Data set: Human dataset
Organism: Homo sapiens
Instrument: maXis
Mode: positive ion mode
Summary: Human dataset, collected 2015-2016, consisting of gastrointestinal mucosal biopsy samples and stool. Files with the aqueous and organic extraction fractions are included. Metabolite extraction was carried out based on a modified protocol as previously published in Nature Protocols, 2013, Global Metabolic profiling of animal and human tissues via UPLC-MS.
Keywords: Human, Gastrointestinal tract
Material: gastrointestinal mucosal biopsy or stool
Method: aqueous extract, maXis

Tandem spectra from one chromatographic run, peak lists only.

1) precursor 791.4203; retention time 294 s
**Dominant** 129.1019 / 237.1342 / 659.3446
**Major** 159.0906 / 166.0603 / 186.1226 / 209.1380 / 220.1078 / 238.1376 / 350.2176 / 451.2655 / 758.4110
**Minor** 110.0709 / 130.1050 / 175.1193 / 199.1070 / 214.1170 / 223.1549 / 227.1028 / 232.1388 / 240.1317 / 251.1473 / 351.2166 / 356.1444 / 372.1999 / 416.2595 / 602.3234 / 660.3479

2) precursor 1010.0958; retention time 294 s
**Dominant** 388.0970 / 473.1866 / 501.1818 / 572.2173 / 643.2564
**Major** 231.0606 / 256.1656 / 273.0728 / 343.2086 / 344.2059 / 502.1866 / 573.2235 / 644.2589 / 756.3342
**Minor** 158.0433 / 175.1201 / 185.1268 / 203.0651 / 272.1692 / 342.0945 / 355.2332 / 389.1015 / 455.1745 / 458.2354 / 474.1866 / 630.2772 / 645.2548 / 1010.0908

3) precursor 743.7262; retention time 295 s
**Dominant** 129.1024 / 159.0762 / 201.1201 / 214.1153 / 226.1546 / 258.1432 / 602.3248 / 659.3453
**Major** 104.0548 / 110.0714 / 143.1193 / 173.0920 / 186.1232 / 187.1136 / 199.1118 / 213.0872 / 226.1176 / 229.1147 / 245.0736 / 254.1512 / 286.1719 / 313.1506 / 329.1909 / 400.2167 / 430.2276 / 660.3488 / 661.3585 / 729.3833

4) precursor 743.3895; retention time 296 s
**Dominant** 129.1021 / 136.0773
**Major** 110.0699 / 120.0807 / 155.0820 / 159.0856 / 187.1069 / 200.1405 / 205.0976 / 215.1028 / 226.1510 / 228.1358 / 229.1183 / 313.1466 / 327.1266 / 341.1776 / 400.2136 / 616.3110 / 644.0059 / 658.3215
**Minor** 133.0582 / 159.1140 / 173.1258 / 185.1275 / 214.1194 / 225.0880 / 418.1728 / 456.2331

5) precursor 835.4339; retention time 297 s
**Dominant** 110.0695 / 120.0820 / 129.1018 / 136.0749 / 147.1122 / 213.0870 / 249.1577 / 447.2549 / 835.4268
**Major** 159.0939 / 183.1103 / 183.1488 / 185.1233 / 188.0699 / 200.1348 / 201.1232 / 203.0659 / 222.1219 / 227.1007 / 243.1395 / 254.1520 / 298.2121 / 339.1507 / 567.2363 / 583.3183 / 616.2924 / 765.7177 / 826.4375

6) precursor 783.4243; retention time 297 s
**Dominant** 110.0704 / 129.1021 / 155.0801 / 201.1197 / 212.1027
**Major** 102.0548 / 120.0785 / 136.0733 / 187.1046 / 199.1069 / 200.1432 / 215.1436 / 217.0786 / 226.1189 / 226.1556 / 227.1097 / 228.1364 / 229.1162 / 254.1108 / 254.1397 / 270.1085 / 332.1465 / 351.2094 / 367.2324 / 374.2555 / 467.1898 / 604.8287 / 648.8306

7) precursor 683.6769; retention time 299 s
**Dominant** 120.0799 / 207.1124
**Major** 129.1011 / 159.0767 / 171.1117 / 175.1178 / 201.1220 / 235.1064 / 446.2666 / 616.3757
**Minor** 110.0704 / 141.0660 / 143.1168 / 158.0911 / 183.1138 / 185.1271 / 187.1072 / 191.1169 / 219.1094 / 229.1163 / 244.0889 / 297.1508 / 306.1414 / 320.1561 / 341.1070 / 358.1328 / 359.2383 / 447.2791

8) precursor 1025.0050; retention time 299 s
**Dominant** 787.4355 / 1025.0081
**Major** 175.1192 / 358.1348 / 359.2399 / 433.1709 / 446.2704 / 527.1722 / 544.1954 / 616.3768 / 642.2000 / 659.2220 / 755.2802 / 772.3062 / 825.3324 / 826.3201 / 843.3449 / 858.4722 / 859.4821 / 956.4301 / 1005.5440
**Minor** 159.0754 / 185.0565 / 302.0916 / 371.1183 / 416.1407 / 456.1322 / 844.3476

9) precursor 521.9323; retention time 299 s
**Dominant** 131.0818 / 173.1275 / 175.1173 / 219.0793 / 247.0732 / 446.2706
**Major** 104.0517 / 112.0879 / 120.0805 / 129.1013 / 146.0592 / 153.0629 / 157.0643 / 159.0750 / 171.0778 / 183.1160 / 201.1214 / 221.0740 / 242.1873 / 255.1036 / 271.1803 / 272.1342 / 316.1451 / 340.1900 / 344.1407 / 359.2351 / 447.2710 / 448.2708

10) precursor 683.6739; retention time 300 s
**Dominant** 120.0807 / 207.1119 / 446.2701
**Major** 129.1017 / 141.0649 / 143.1171 / 159.0754 / 175.1185 / 187.0692 / 229.0921 / 229.1143 / 297.1528 / 616.3730
**Minor** 110.0715 / 157.1313 / 171.1135 / 185.0880 / 201.1224 / 213.0826 / 230.0786 / 244.0921 / 271.1733 / 300.1510 / 357.1803 / 359.2406 / 456.1314 / 607.1605 / 622.0283

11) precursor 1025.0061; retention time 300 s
**Dominant** 175.1188 / 446.2723 / 544.2009 / 659.2180 / 755.2829 / 772.3017 / 787.4346 / 826.3152 / 956.4257 / 1025.0100
**Major** 120.0815 / 229.1144 / 230.0775 / 243.1080 / 247.1034 / 256.1334 / 283.1483 / 288.2050 / 433.1639 / 527.1772 / 616.3705 / 643.2172 / 788.4427 / 827.3767 / 843.3564 / 858.4830 / 957.4343 / 1005.5496

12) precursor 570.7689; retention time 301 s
**Dominant** 237.1229
**Major** 120.0780 / 136.0745 / 192.0980 / 235.1174 / 238.1266 / 257.1344 / 400.1581
**Minor** 110.0712 / 129.1012 / 155.0869 / 166.0612 / 169.0955 / 174.0908 / 193.0938 / 203.0702 / 207.1229 / 213.0846 / 236.1157 / 263.0981 / 265.1173 / 277.1097 / 283.1409 / 285.1333 / 364.1743 / 382.1872 / 401.1585 / 497.2148

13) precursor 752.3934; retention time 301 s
**Dominant** 129.1013 / 237.1340 / 350.2177
**Major** 102.0548 / 110.0726 / 155.0824 / 157.0937 / 159.0924 / 166.0613 / 185.1258 / 186.1241 / 187.0693 / 189.1224 / 201.0884 / 201.1177 / 213.0923 / 214.1146 / 220.1083 / 227.1037 / 238.1364 / 244.0927 / 315.1296 / 329.1801 / 343.1591 / 451.2633 / 682.3615 / 682.8816 / 739.9025

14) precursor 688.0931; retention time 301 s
**Dominant** 129.1005 / 171.0766 / 171.1096 / 219.0776
**Major** 136.0747 / 155.0804 / 158.0953 / 166.0835 / 185.1233 / 187.1069 / 188.1009 / 198.0848 / 207.1092 / 226.0813 / 226.1538 / 227.1034 / 228.0771 / 244.1615 / 328.1637 / 337.1502 / 423.2203 / 462.1639 / 477.9802 / 539.9960 / 565.3416 / 602.0185 / 621.3286 / 627.3463

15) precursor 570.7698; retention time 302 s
**Dominant** 110.0721 / 136.0742 / 237.1216
**Major** 120.0776 / 129.1014 / 162.0991 / 193.0953 / 201.1227 / 207.1208 / 213.0823 / 226.1534 / 235.1170 / 238.1268 / 265.1169 / 285.1346 / 382.1503 / 400.1597
**Minor** 130.1087 / 137.0777 / 181.0994 / 183.1454 / 187.1058 / 286.1562 / 382.1829 / 495.2364 / 497.2092 / 498.2076 / 565.7853

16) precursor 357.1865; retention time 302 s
**Dominant** 357.1851
**Major** 271.1519
**Minor** 105.0338 / 124.0025 / 136.0742 / 155.0954 / 173.1275 / 178.8815 / 180.8887 / 185.1025 / 206.0381 / 209.0363 / 221.0507 / 228.1642 / 229.1079 / 240.9305 / 247.0939 / 255.1164 / 258.8765 / 265.9767 / 267.8245 / 272.1455 / 280.1223 / 317.1305 / 320.1500 / 321.8167 / 334.1167 / 348.1589

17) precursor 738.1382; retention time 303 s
**Dominant** 203.1382 / 237.1332
**Major** 102.0543 / 129.1015 / 132.1017 / 159.0888 / 166.0597 / 186.1236 / 187.0723 / 209.1388 / 220.1070 / 244.0914 / 350.2184 / 451.2635
**Minor** 110.0709 / 115.0496 / 136.0739 / 183.1110 / 201.1190 / 214.1176 / 227.1014 / 238.1365 / 245.0780 / 251.1470 / 315.1316 / 351.2194 / 356.1447 / 433.2506

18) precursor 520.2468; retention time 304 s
**Dominant** 136.0750 / 235.1173 / 237.1222
**Major** 110.0706 / 120.0798
**Minor** 101.0703 / 135.0665 / 162.1019 / 166.0602 / 174.0899 / 192.1015 / 193.0968 / 201.1233 / 202.0852 / 207.1221 / 212.1156 / 236.1217 / 238.1261 / 257.1375 / 265.1179 / 283.1435 / 285.1340 / 364.1759 / 382.1852 / 383.1890 / 400.1617 / 418.1631 / 497.2132

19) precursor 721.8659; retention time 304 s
**Dominant** 120.0805 / 171.1111 / 242.1494
**Major** 110.0707 / 129.1013 / 213.0885
**Minor** 121.0819 / 136.0727 / 172.1124 / 173.1254 / 183.1485 / 185.0917 / 191.1192 / 197.1276 / 201.1237 / 207.1108 / 209.1010 / 215.1406 / 223.1513 / 229.1181 / 251.1484 / 344.1971 / 361.2220 / 362.2270 / 363.1699 / 366.1723 / 611.3156 / 721.8707

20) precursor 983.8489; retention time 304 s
**Dominant** 203.1396 / 237.1324 / 244.0894 / 350.2165
**Major** 110.0704 / 120.0817 / 129.1022 / 132.1003 / 159.0759 / 159.0897 / 201.0854 / 204.0928 / 209.1406 / 226.1177 / 238.1349 / 258.1053 / 315.1271 / 343.1626 / 446.2211 / 451.2656 / 452.2579 / 458.1785 / 673.3538 / 682.8712 / 739.4050 / 802.7538 / 831.9459 / 983.8430

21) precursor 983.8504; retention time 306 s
**Dominant** 237.1333
**Major** 132.1015 / 203.1386 / 258.1072 / 315.1302 / 446.2159 / 451.2632
**Minor** 110.0710 / 115.0499 / 129.1020 / 193.1416 / 201.0867 / 214.1173 / 220.1067 / 244.0914 / 245.0799 / 350.2182 / 351.2125 / 388.0992 / 389.2057 / 433.2554 / 452.2665 / 501.1788 / 668.8617 / 682.3578 / 682.8571 / 725.4061 / 739.4074

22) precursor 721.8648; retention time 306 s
**Dominant** 120.0802 / 129.1022
**Major** 110.0704 / 136.0740 / 171.1123 / 201.1179 / 213.0840 / 215.1501 / 226.1509 / 242.1488
**Minor** 141.0998 / 181.1083 / 183.1453 / 187.1069 / 191.1159 / 197.1227 / 200.1385 / 206.1011 / 234.1236 / 240.1310 / 258.1421 / 276.1322 / 355.1956 / 361.1530 / 537.2787 / 545.3498 / 613.3339 / 645.2816

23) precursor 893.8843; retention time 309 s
**Dominant** 893.8908
**Major** 102.0545 / 110.0693 / 126.0613 / 129.1035 / 136.0771 / 231.0614 / 273.0710 / 388.1006 / 501.1820 / 572.2198
**Minor** 157.0978 / 158.0457 / 159.0820 / 201.1237 / 204.1055 / 213.0879 / 227.1203 / 227.1501 / 229.1200 / 240.1375 / 250.1199 / 300.1600 / 369.2597 / 389.1118 / 410.0833 / 473.1889 / 529.2515

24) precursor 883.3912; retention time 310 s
**Dominant** 388.0964 / 501.1818 / 572.2161 / 643.2555
**Major** 129.1010 / 158.0448 / 231.0599 / 256.1659 / 273.0697 / 360.1019 / 455.1752 / 473.1850 / 573.2196 / 644.2584
**Minor** 110.0699 / 155.0797 / 185.1646 / 203.0653 / 213.0893 / 250.1226 / 381.1638 / 389.0997 / 438.1806 / 502.1831 / 582.2352 / 696.2823 / 756.3351 / 811.3060

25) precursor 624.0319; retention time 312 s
**Dominant** 622.0294
**Minor** 540.0048
**Trace** 393.9694 / 413.9753 / 475.9936 / 477.9888 / 558.0153 / 624.0323

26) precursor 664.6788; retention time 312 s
**Dominant** 622.0250
**Major** 120.0815 / 129.1010 / 623.0271
**Minor** 127.0837 / 136.0752 / 143.1177 / 152.0574 / 157.0611 / 159.1102 / 181.1309 / 185.1281 / 191.1178 / 192.1150 / 201.1229 / 203.0648 / 203.0828 / 215.1338 / 229.1153 / 235.1129 / 238.0821 / 243.1374 / 251.1507 / 304.1096 / 358.1779 / 385.2590 / 540.0063 / 553.2668

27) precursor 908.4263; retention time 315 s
**Dominant** 388.1066 / 501.1921 / 572.2290 / 643.2690
**Major** 129.1049 / 158.0478 / 231.0660 / 256.1694 / 273.0757 / 343.2137 / 473.1982 / 502.1951 / 573.2323 / 756.3513
**Minor** 185.1331 / 186.1283 / 255.1485 / 272.1767 / 342.0974 / 355.2423 / 389.1073 / 455.1895 / 458.2452 / 474.1957 / 644.2706 / 701.3305 / 855.4204 / 905.4307

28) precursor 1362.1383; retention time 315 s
**Dominant** 343.2140 / 572.2289 / 643.2635 / 1362.1346
**Major** 255.1552 / 344.2148 / 388.1023 / 458.2449 / 473.1932 / 501.1912 / 573.2351 / 756.3644 / 855.4422
**Minor** 168.0692 / 204.0874 / 244.1336 / 256.1681 / 355.2382 / 389.1031 / 420.2217 / 454.3161 / 474.1926 / 486.2344 / 630.2922 / 644.2729 / 1163.8618 / 1353.1396 / 1356.2906

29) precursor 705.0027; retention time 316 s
**Dominant** 129.1075 / 260.1175
**Major** 102.0591 / 104.0571 / 120.0855 / 136.0814 / 149.0805 / 186.1309 / 187.1518 / 201.1315 / 215.1483 / 373.2044
**Minor** 110.0762 / 157.1041 / 175.1257 / 183.1202 / 197.1366 / 203.0750 / 214.1643 / 240.1437 / 243.0911 / 244.1021 / 300.1313 / 304.1269 / 453.8215 / 604.4108 / 668.9362 / 669.4355

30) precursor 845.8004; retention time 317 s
**Dominant** 129.1077 / 187.1515 / 260.1173
**Major** 136.0812 / 149.0806 / 215.1474 / 373.2055 / 668.9354 / 732.9847 / 733.4860
**Minor** 104.0570 / 157.1046 / 175.1270 / 186.1309 / 201.1321 / 242.1595 / 243.0904 / 243.1447 / 244.1024 / 261.1198 / 261.1700 / 300.1313 / 344.1957 / 383.1713 / 401.1830 / 520.2791 / 604.4120 / 669.4358

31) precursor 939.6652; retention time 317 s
**Dominant** 129.1075 / 260.1176
**Major** 149.0808 / 187.1514 / 201.1318 / 215.1483 / 344.1949 / 373.2047
**Minor** 104.0562 / 175.1264 / 183.1186 / 186.1315 / 229.1269 / 243.0888 / 243.1446 / 244.1029 / 261.1199 / 282.1198 / 300.1320 / 316.2008 / 383.1708 / 401.1846 / 604.4073 / 668.9363 / 669.4326 / 732.9813 / 733.4876 / 797.0203

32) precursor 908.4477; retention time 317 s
**Dominant** 120.0858 / 129.1080 / 388.1133 / 501.2046
**Major** 101.0750 / 110.0757 / 136.0836 / 156.0836 / 159.0975 / 173.0974 / 185.0985 / 186.1332 / 201.1349 / 229.1311 / 231.0694 / 240.1066 / 240.1449 / 243.1524 / 256.1724 / 258.1168 / 273.0847 / 329.1624 / 343.2182 / 358.1609 / 458.2518 / 473.2100 / 572.2427 / 643.2897

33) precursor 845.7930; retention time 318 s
**Dominant** 129.1066 / 187.1501 / 260.1145
**Major** 104.0557 / 136.0799 / 149.0790 / 201.1300 / 215.1455 / 243.1415 / 300.1286 / 373.2014 / 668.9275
**Minor** 102.0579 / 110.0744 / 175.1260 / 186.1306 / 197.1331 / 229.1249 / 240.1418 / 243.0869 / 261.1670 / 383.1667 / 401.1785 / 604.4058 / 669.4305 / 732.9766 / 733.4788 / 797.0121

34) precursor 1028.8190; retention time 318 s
**Dominant** 430.1577 / 543.2471 / 614.2834
**Major** 102.0573 / 110.0744 / 129.1066 / 130.0545 / 136.0796 / 137.0803 / 141.1072 / 172.0659 / 173.0932 / 215.1476 / 258.1347 / 259.1013 / 284.1691 / 301.1109 / 356.2140 / 431.1684 / 544.2498 / 610.5937
**Minor** 143.1196 / 249.1348 / 303.1019 / 685.3185 / 727.4366 / 1002.0803 / 1025.0459

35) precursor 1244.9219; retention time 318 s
**Dominant** 129.1064 / 240.1049 / 258.1173 / 329.1572
**Major** 110.0748 / 129.0684 / 257.2043 / 458.1997 / 480.2942 / 608.3926
**Minor** 120.0845 / 130.1066 / 136.0799 / 159.0942 / 186.1288 / 230.1499 / 240.1389 / 243.1539 / 258.2005 / 259.1222 / 330.1585 / 358.1630 / 358.2516 / 440.1953 / 459.2079 / 481.2982 / 605.2819 / 938.8223

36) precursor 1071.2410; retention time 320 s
**Dominant** 129.1058 / 187.1486 / 260.1119
**Major** 102.0582 / 104.0544 / 143.1215 / 149.0795 / 169.1156 / 171.1171 / 186.1326 / 201.1301 / 215.1466 / 232.1205 / 239.1273 / 243.1080 / 243.1387 / 300.1269 / 344.1902 / 372.2022 / 373.1986 / 375.1910 / 383.1618 / 418.1258 / 520.2668 / 619.3485 / 757.4100 / 903.5346 / 1017.6029

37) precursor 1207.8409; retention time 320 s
**Dominant** 129.1047 / 260.1124
**Major** 149.0807 / 230.1243 / 232.1188 / 261.1146 / 373.2019 / 399.2004 / 492.2831 / 520.2657 / 521.2626 / 731.9613 / 829.5067 / 871.8486 / 903.0450 / 953.0712 / 1017.0986 / 1160.9250
**Minor** 136.0797 / 159.1000 / 502.3210 / 602.3898 / 666.3917 / 722.4393 / 831.4937 / 871.5369 / 953.5910 / 1008.5808

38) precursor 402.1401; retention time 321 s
**Dominant** 226.1037
**Major** 120.0591 / 227.1075
**Minor** 98.0987 / 107.0530 / 113.0260 / 115.9615 / 124.0042 / 126.0067 / 131.9800 / 140.8736 / 143.1247 / 144.1253 / 154.9641 / 168.0935 / 191.9699 / 208.1096 / 215.1044 / 241.1602 / 244.9304 / 262.0640 / 270.1085 / 277.1548 / 299.9700 / 331.9583 / 343.2135 / 355.1667 / 357.3001

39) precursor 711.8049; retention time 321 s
**Dominant** 120.0826 / 129.1047
**Major** 136.0772 / 159.0936
**Minor** 102.0564 / 104.0543 / 110.0731 / 121.0856 / 129.0676 / 130.0536 / 130.0666 / 130.1078 / 155.0842 / 173.1307 / 186.1267 / 187.1467 / 195.0902 / 201.1261 / 233.1685 / 235.1105 / 240.1033 / 240.1377 / 244.0965 / 249.1284 / 259.0980 / 260.1100 / 300.1259 / 358.1597

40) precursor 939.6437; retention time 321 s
**Dominant** 129.1039 / 215.1429 / 260.1100
**Major** 104.0556 / 110.0717 / 120.0834 / 136.0770 / 149.0755 / 173.1313 / 186.1262 / 187.1473 / 201.1283 / 207.1147 / 228.1717 / 235.1189 / 243.1389 / 244.0966 / 300.1208 / 344.1908 / 373.1966
**Minor** 143.1212 / 199.0725 / 233.1671 / 357.1851 / 401.1683 / 654.1293 / 733.4738 / 797.5111

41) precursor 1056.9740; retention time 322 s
**Dominant** 129.1040 / 143.1194 / 593.3285 / 593.8283
**Major** 110.0716 / 120.0828 / 171.1148 / 173.1323 / 201.1272 / 215.1438 / 228.1376 / 260.1117 / 358.1762 / 373.1929 / 414.2424 / 594.3331 / 691.3897 / 691.8890 / 828.4743
**Minor** 104.0538 / 130.1074 / 183.1179 / 218.1149 / 230.1541 / 267.1118 / 296.0941 / 314.1045 / 471.2656

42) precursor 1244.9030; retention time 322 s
**Dominant** 242.1541
**Major** 120.0824 / 129.1046 / 131.1189 / 225.1275 / 240.1026 / 243.1562 / 313.1909 / 431.1450
**Minor** 136.0770 / 155.0834 / 172.1103 / 200.1086 / 200.1416 / 201.0915 / 208.0996 / 214.1605 / 257.2042 / 258.1089 / 314.1927 / 328.1180 / 329.1516 / 339.2091 / 410.2439 / 442.2344 / 458.1954 / 480.2865 / 672.2916

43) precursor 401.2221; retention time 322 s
**Dominant** 143.1204
**Major** 215.1798 / 226.0993 / 311.2120 / 357.2898 / 401.2184
**Minor** 100.1166 / 113.0256 / 115.9605 / 117.1417 / 126.0940 / 133.9715 / 144.1239 / 155.1214 / 216.1804 / 241.1583 / 285.2335 / 285.2783 / 311.9586 / 315.1847 / 343.2125 / 358.2935
**Trace** 125.9919 / 184.0935 / 233.0741 / 242.1562 / 302.3053 / 331.9590

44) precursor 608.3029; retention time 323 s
**Dominant** 110.0712 / 129.1011 / 156.0762 / 467.2246
**Major** 120.0818 / 136.0763 / 173.1286 / 201.1206 / 213.0861 / 215.1371 / 226.1565 / 232.1085 / 267.1060 / 271.1028 / 283.1340 / 286.1380 / 312.1509 / 328.1247 / 345.2009 / 385.2454 / 439.1580 / 445.8101 / 570.2438 / 591.3355 / 596.2749
**Minor** 221.1115 / 485.2673 / 597.2767

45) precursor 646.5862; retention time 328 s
**Dominant** 110.0731 / 120.0829 / 136.0781 / 446.2683
**Major** 129.1044 / 147.1148 / 209.1067 / 248.1644 / 266.1285 / 337.2038 / 365.1993 / 436.2368 / 622.3046
**Minor** 102.0567 / 130.0888 / 171.1154 / 173.0948 / 199.1107 / 201.0901 / 230.1531 / 248.1184 / 282.1497 / 337.1664 / 349.2134 / 408.2413 / 447.2706 / 493.2596 / 523.2344

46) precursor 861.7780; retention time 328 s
**Dominant** 110.0724 / 248.1646 / 337.2034 / 365.1990 / 446.2672 / 861.7773
**Major** 120.0829 / 129.1044 / 147.1143 / 181.1075 / 209.1059 / 266.1282 / 408.2417 / 436.2368
**Minor** 130.0886 / 136.0789 / 157.0999 / 199.1107 / 230.1533 / 282.1478 / 337.1692 / 349.2117 / 366.2020 / 437.2402 / 622.3020 / 785.7361 / 786.0692 / 786.3984

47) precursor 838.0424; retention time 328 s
**Dominant** 136.0777
**Major** 110.0736 / 129.1042 / 130.0669 / 159.0938 / 169.1356 / 226.1588
**Minor** 101.0727 / 132.0827 / 155.0842 / 157.0627 / 171.1135 / 173.1311 / 185.1674 / 186.1256 / 197.1310 / 201.1276 / 203.0690 / 217.0838 / 235.1467 / 245.0805 / 251.1085 / 258.1118 / 291.1718 / 312.1599 / 581.8361 / 582.3322 / 634.3454

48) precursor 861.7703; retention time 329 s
**Dominant** 110.0719 / 209.1038 / 248.1624 / 337.1999 / 365.1964 / 446.2639 / 861.7695
**Major** 120.0817 / 129.1041 / 136.0766 / 147.1131 / 266.1270 / 349.2100 / 408.2373 / 428.2526 / 436.2327 / 447.2649
**Minor** 130.0867 / 171.1138 / 181.1058 / 199.1087 / 230.1499 / 337.1640 / 437.2381 / 622.2986 / 785.7297 / 786.0604 / 786.3925

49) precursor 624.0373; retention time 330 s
**Dominant** 622.0349
**Minor** 540.0105
**Trace** 393.9729 / 455.9893 / 475.9963 / 477.9937 / 558.0211

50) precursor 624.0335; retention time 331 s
**Dominant** 622.0289
**Minor** 477.9883 / 540.0048
**Trace** 331.9531 / 393.9695 / 413.9756 / 415.9703 / 455.9860 / 475.9926 / 558.0154 / 624.0327

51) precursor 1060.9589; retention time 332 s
**Dominant** 120.0804 / 129.1021 / 143.1169 / 171.1128 / 201.1214 / 207.1109 / 219.1118 / 230.0789 / 235.1077 / 243.1070 / 263.1040 / 358.1380 / 593.3203 / 593.8167
**Major** 101.0711 / 110.0699 / 129.0678 / 136.0721 / 169.0969 / 173.1259 / 244.0921 / 244.1192 / 334.1395 / 341.1064 / 358.1637 / 396.2206 / 433.1985 / 691.8723
